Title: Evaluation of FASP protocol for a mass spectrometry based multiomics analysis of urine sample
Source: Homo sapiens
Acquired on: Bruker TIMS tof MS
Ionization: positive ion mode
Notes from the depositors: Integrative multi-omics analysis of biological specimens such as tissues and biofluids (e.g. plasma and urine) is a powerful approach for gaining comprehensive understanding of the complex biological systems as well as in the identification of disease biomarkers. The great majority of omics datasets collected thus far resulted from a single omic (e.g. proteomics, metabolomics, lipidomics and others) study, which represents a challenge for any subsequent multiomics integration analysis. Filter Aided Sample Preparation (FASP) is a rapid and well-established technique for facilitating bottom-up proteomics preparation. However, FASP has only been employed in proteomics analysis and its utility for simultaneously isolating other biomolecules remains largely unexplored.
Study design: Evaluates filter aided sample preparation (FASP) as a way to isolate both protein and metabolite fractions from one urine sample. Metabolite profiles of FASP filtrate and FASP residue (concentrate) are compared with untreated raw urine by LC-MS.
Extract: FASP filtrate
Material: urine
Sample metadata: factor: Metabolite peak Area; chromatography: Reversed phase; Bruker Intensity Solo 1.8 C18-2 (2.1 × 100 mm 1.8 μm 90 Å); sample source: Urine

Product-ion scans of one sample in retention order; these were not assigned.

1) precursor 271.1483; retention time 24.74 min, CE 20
43.0533   58
55.9343   85
67.0505   100
107.9327   41
113.8642   13
114.0387   13
134.0191   13
140.0090   13
146.9975   13
148.9922   44
181.2072   13
186.9520   90
215.1990   13
252.8752   13
254.2568   31

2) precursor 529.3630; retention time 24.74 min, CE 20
41.9990   15
45.0331   100
57.0485   15
100.0138   15
132.0034   15
144.8861   15
185.9431   15
250.7651   15
255.0191   15
329.0662   15
359.2065   64
387.4632   15
403.2200   53
489.7856   15
494.8913   15

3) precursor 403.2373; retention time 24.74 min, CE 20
47.0369   22
49.0236   22
51.9278   100
116.8725   22
180.0835   75
201.0546   52
273.7436   22
287.8381   22
295.0504   22
311.2909   52
319.9468   22
332.8233   22
342.8008   22
388.9621   22
389.3527   22
403.2405   65

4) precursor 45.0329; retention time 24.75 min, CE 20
44.0117   100

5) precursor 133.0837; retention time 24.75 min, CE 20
74.3249   100
90.1920   100
90.2473   100
117.0663   100

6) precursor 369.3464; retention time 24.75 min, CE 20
46.0364   42
57.0693   100
62.9289   9
71.0831   77
81.9046   9
135.1181   36
144.9634   36
166.0690   47
205.8653   9
212.8747   24
263.1142   9
291.2614   9
299.2770   9
301.9066   12
324.8884   9
356.0566   9

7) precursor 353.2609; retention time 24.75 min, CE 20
45.0330   100
61.0444   4
71.0888   20
85.0975   27
101.9057   4
104.1038   4
179.1523   4
201.9553   16
223.9690   12
287.2677   4
327.8072   4
331.9808   4

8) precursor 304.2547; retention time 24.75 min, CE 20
57.0689   97
109.9653   28
135.1277   28
141.9573   100
144.8105   28
149.8198   28
156.8098   28
158.8634   28
213.9415   100
232.7957   28
250.0985   28
270.8388   28

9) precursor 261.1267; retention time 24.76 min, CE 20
41.0389   100
43.9399   21
51.9389   86
63.9982   21
102.9474   86
143.9459   44
144.9562   44
155.9587   60
164.8418   21
220.0261   21

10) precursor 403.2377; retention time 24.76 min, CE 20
42.0703   11
48.0164   11
49.9546   11
78.8693   11
85.1073   11
87.0984   56
129.8454   11
203.7757   11
252.2158   11
255.2602   11
266.9088   35
279.7888   11
297.8878   14
363.7147   23
403.2389   100

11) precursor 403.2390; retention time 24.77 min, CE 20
87.0555   12
123.9989   12
135.8247   12
151.9225   53
200.9715   40
205.0025   12
214.9754   53
274.0193   12
298.1334   12
306.9828   12
313.9061   21
326.3746   12
380.8647   12
393.2079   12
403.2359   100

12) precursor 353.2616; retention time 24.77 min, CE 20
55.9334   41
57.0697   100
61.0385   23
136.0377   44
165.0905   21
172.8591   40
199.8682   7
213.9851   40
219.0108   17
277.2155   27
325.7899   7
339.1787   7
353.2626   26

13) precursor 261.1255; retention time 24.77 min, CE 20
70.9531   82
130.9686   63
158.9902   14
215.1298   14
247.7824   14
259.2280   14
261.1259   100

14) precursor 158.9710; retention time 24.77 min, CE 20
54.4111   20
55.9336   91
56.9419   100
63.4086   20
121.3494   20
143.5686   20
146.8147   20

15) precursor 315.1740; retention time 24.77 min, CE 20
46.0760   21
62.0589   76
66.0386   21
136.0466   83
166.8944   21
171.9559   88
215.0012   100
217.1378   21
220.2099   79
231.0197   21
286.3042   21
298.9590   21
301.1070   21

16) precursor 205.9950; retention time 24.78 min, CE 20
84.9566   100
128.8426   17
136.8175   17
140.0946   17
146.8299   17
165.1487   17
170.0300   79

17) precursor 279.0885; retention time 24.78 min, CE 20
55.9335   74
56.9097   10
83.0825   40
98.1318   7
114.9807   21
117.9325   62
118.9403   63
123.1150   26
135.9418   76
142.9791   61
147.0774   31
149.0187   35
154.9618   25
158.9725   21
160.9638   100
161.0025   30
176.9834   24
187.0011   31
202.0453   38
220.9695   18
238.0241   30
279.0873   49

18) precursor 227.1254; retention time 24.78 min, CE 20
44.0493   57
63.9241   17
102.9460   17
149.1127   17
183.8615   17
184.0474   100
200.1172   17

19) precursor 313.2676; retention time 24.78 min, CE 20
66.0156   100
134.8209   100
226.1129   100
229.1030   100
244.0680   100
281.2208   100
304.6959   100

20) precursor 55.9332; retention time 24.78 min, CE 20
43.5926   24
55.9343   100

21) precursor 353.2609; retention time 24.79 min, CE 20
45.0335   56
97.9839   15
113.8542   15
131.8735   15
149.0931   76
150.9322   55
178.1191   100
187.9244   15
285.8975   92
305.6788   15
325.2455   15

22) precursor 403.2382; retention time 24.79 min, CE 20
187.8038   20
228.9364   80
234.8000   20
241.8802   20
249.8997   20
319.9833   20
373.3199   20
374.0978   20
376.4391   20
403.2431   100

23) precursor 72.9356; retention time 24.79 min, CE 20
44.9584   10
55.9351   100
59.6064   10
72.9372   28

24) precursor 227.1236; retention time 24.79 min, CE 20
41.0087   90
49.9379   90
56.0275   90
94.0415   90
117.0034   100
145.8678   90
153.1315   90
163.9229   90
171.0540   90

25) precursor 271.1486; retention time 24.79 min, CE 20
41.9257   8
61.0373   51
125.9775   8
130.9766   46
132.9005   100
150.9125   23
152.9133   18
155.9702   41
159.1884   8
162.1409   8
169.1926   8
177.9258   8
203.9391   36
206.9515   8
210.1974   8
227.2796   8
238.9461   8
254.2445   44

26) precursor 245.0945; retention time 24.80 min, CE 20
41.0429   19
41.0822   19
43.0557   100
50.1214   19
59.5181   53
69.3514   19
116.9065   19
124.1915   19
131.0841   19
137.7087   19
160.4840   19
178.0768   19
185.9432   72
185.9989   19
191.8227   19
193.7443   32
219.9515   19

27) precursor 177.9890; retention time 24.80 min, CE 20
50.0858   100
56.0275   100
61.6587   100
65.6330   100
75.1702   100
77.3469   100
145.6799   100
169.9663   100

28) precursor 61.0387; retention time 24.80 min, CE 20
52.0785   100

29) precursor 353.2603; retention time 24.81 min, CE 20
46.0642   87
60.0891   17
70.0206   17
90.0262   87
219.9935   17
237.0668   100
262.7268   17
274.1806   17
319.1884   57
330.2305   17

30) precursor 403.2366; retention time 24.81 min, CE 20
57.0355   13
81.9643   13
190.7793   13
204.9800   13
234.7518   13
271.9833   13
323.9485   14
376.0703   13
403.2397   100

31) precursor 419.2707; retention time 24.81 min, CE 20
49.9524   12
90.9069   12
107.8967   12
137.8896   12
155.9391   12
164.9751   12
165.0417   12
206.1045   12
237.8808   24
260.0967   12
293.1311   59
300.3711   12
333.1587   47
366.9337   12
389.2287   12
419.2663   100

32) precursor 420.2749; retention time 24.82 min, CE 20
61.0391   73
63.0088   16
66.9820   16
99.0838   16
121.1521   16
126.0374   16
141.1420   16
147.1691   16
179.2028   16
221.8316   61
261.9737   61
266.8314   66
297.8919   16
298.7769   16
315.8737   30
316.9317   16
316.9763   73
333.1669   55
373.0285   16
420.2693   100

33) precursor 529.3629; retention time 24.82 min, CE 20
41.0601   22
45.0334   88
68.9619   22
121.0617   95
133.0819   35
136.9205   22
177.1115   100
217.0243   22
266.1414   22
345.8807   22
403.2302   62
491.1014   22
500.9762   60

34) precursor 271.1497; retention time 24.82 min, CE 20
43.0196   100
45.0407   83
46.9076   17
62.8965   17
65.0334   17
85.9183   17
120.9512   90
207.0193   17
226.9666   94
230.0365   17
250.7552   17
255.2455   83

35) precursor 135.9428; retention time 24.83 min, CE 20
46.4866   90
46.7270   100
53.1203   90
54.5248   90
54.6537   90
60.0988   90
62.0543   90
81.2544   90
83.8908   90
89.2274   90
92.4872   90
99.1934   90
114.5596   90
118.5744   90
126.4613   90
131.1129   90

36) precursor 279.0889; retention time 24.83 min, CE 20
51.0201   65
53.0378   58
56.9415   79
82.1152   8
117.9304   27
123.8397   8
133.9484   33
135.9436   48
137.1284   12
147.9536   37
153.9519   20
158.9695   100
160.9643   48
178.9719   40
178.9945   17
201.0427   39
203.0049   31
204.9960   19
209.9996   38
219.0245   37
245.2257   12
279.0886   41

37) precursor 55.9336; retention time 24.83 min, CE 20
45.2265   6
50.8159   6
55.9338   100

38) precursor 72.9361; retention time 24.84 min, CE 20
43.6611   9
44.1924   9
47.1059   9
53.8191   9
55.9350   100
59.5445   9
63.1261   9
70.7299   9
72.9357   58

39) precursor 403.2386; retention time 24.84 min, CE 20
105.0392   17
123.0905   17
195.0404   17
212.8169   17
257.7220   17
263.2978   17
287.2890   17
307.1590   17
312.1317   17
312.2928   75
323.0524   17
403.2408   100

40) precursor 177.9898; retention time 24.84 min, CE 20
51.7569   9
56.9639   100
72.8580   9
73.0274   54
74.6831   9
139.4739   9
158.9273   35
160.5278   9

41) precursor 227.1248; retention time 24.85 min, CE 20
51.0223   100
69.9259   13
91.9077   13
119.1039   13
127.9610   13
145.9589   13
150.9415   13
188.0839   13
201.8418   13

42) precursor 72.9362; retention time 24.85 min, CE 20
45.0575   35
53.8560   35
55.9329   100
56.3220   35
60.6924   35
64.2827   35
64.6386   35

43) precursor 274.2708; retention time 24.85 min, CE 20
99.8975   11
160.1041   56
171.9456   25
176.2233   11
216.8711   30
229.2029   11
231.2061   11
274.2668   100

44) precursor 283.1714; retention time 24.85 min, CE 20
44.0120   13
45.0250   23
45.0327   100
57.0690   36
67.0517   16
75.0680   3
89.0575   3
95.0838   15
149.1315   16
150.9127   10
153.2832   3
184.3924   13
251.8661   12
265.2508   5

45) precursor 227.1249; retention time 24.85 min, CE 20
53.9382   73
56.0181   19
60.9719   19
87.0907   19
119.0336   19
128.0713   19
138.8880   19
167.9397   19
182.8569   19
183.0779   100
209.8375   19

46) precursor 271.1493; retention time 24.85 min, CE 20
75.0448   17
93.9440   17
116.0888   17
134.1247   17
154.8361   17
158.9642   87
160.0065   17
168.1024   41
168.9208   100
177.0021   76
184.9605   69
226.9385   17
254.2510   61

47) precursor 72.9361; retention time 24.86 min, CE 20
50.4580   20
55.7173   20
55.9332   100
62.9863   20

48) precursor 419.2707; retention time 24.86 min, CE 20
41.0308   7
67.8919   7
76.0366   7
91.8595   7
97.8999   7
147.1348   7
150.9300   7
179.0681   9
180.1255   7
199.9571   7
209.1914   7
236.9532   7
246.7542   7
276.2091   7
283.2487   7
317.0157   7
320.3658   7
339.9723   7
341.2317   21
368.0184   7
382.9695   17
419.2700   100

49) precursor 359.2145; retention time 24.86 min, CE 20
41.0379   59
108.9245   12
120.0333   100
130.9941   12
132.9872   38
221.8535   47
222.8702   12
230.0484   12
251.1635   12
251.8628   25
305.0471   12
333.3166   12
340.0559   53
353.8771   12
359.2107   53

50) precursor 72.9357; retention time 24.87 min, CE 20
40.0720   6
41.0550   6
51.8451   6
52.0649   6
55.9328   100
60.3257   6
71.0661   6

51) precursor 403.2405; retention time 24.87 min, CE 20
90.0368   9
144.9862   36
154.1562   9
158.0168   42
159.9173   73
167.9560   9
183.2142   9
184.0389   26
230.9576   9
267.8878   9
306.3277   9
339.3408   9
357.3687   9
367.1205   9
403.2375   100

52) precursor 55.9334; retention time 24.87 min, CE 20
40.3771   6
54.4319   6
55.9331   100

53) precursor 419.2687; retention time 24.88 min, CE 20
56.9251   10
81.1071   10
123.0748   10
129.8454   10
289.1836   10
333.1846   10
344.8117   11
360.2446   10
389.2225   10
391.1411   10
394.2308   10
419.2695   100

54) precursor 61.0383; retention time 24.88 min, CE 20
44.0120   100
44.4947   46
44.9742   22
58.8865   20

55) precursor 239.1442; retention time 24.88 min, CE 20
45.0324   100
61.0478   14
111.0144   15
111.9607   7
147.9814   28
163.9714   8
164.9795   18

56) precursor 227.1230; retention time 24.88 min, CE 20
53.0370   100
62.0939   22
76.0174   22
114.8643   22
121.8486   22
178.8537   22
178.9504   22
215.0768   22

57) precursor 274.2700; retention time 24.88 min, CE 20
174.2053   11
191.9664   11
232.9636   11
274.2689   100

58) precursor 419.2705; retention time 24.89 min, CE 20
81.0534   8
156.8216   8
182.1944   8
182.8569   8
221.2168   8
257.9188   8
319.9321   46
328.4051   8
333.0641   8
380.1963   8
392.4353   8
404.0212   8
419.2730   100

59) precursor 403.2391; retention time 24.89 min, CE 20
50.9729   18
88.9160   18
113.1375   18
127.0665   18
190.1546   18
217.7937   18
224.8786   18
245.9570   61
253.9160   18
269.8406   65
289.8896   18
290.2189   18
295.3042   18
303.3311   18
316.9060   100
399.7267   18
403.2415   86

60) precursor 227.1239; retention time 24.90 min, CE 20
45.0324   100
84.0291   16
212.0425   97
